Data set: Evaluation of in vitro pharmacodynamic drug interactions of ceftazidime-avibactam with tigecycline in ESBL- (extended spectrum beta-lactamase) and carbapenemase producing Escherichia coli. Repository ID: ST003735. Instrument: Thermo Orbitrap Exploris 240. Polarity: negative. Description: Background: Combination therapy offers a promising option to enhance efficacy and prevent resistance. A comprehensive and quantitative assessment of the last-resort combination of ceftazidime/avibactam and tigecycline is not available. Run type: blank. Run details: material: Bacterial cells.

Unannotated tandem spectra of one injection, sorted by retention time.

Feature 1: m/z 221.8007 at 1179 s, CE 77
mass_to_charge: [61.988,123.902,159.887,221.801]
intensity: [7,100,7,8]

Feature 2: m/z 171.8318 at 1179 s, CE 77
mass_to_charge: [83.025,134.866,136.863,171.832]
intensity: [8,90,100,18]

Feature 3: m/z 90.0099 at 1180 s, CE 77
mass_to_charge: [69.893,69.898,90.010]
intensity: [6,8,100]

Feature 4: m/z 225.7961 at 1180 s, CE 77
mass_to_charge: [123.902,125.900,127.898,225.796]
intensity: [23,100,23,21]

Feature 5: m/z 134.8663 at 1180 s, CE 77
mass_to_charge: [65.998,99.926,116.066,134.866]
intensity: [1,2,1,100]

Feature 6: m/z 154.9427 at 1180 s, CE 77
mass_to_charge: [57.928,66.010,76.970,84.088,125.954]
intensity: [9,100,12,9,8]

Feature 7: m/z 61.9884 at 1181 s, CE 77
mass_to_charge: [45.994,61.988]
intensity: [9,100]

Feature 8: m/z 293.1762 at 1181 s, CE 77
mass_to_charge: [71.014,106.042,192.116,194.975,220.147,221.155,236.106,274.882,293.178]
intensity: [6,10,6,8,49,100,57,7,6]

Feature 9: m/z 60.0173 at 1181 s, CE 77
mass_to_charge: [59.985,60.017]
intensity: [3,100]

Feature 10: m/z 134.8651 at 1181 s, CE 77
mass_to_charge: [41.999,99.926,134.866]
intensity: [1,2,100]

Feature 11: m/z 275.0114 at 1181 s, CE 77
mass_to_charge: [59.985,64.019,106.041,198.975]
intensity: [4,5,100,5]

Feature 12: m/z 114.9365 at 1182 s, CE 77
mass_to_charge: [73.041,114.936]
intensity: [7,100]
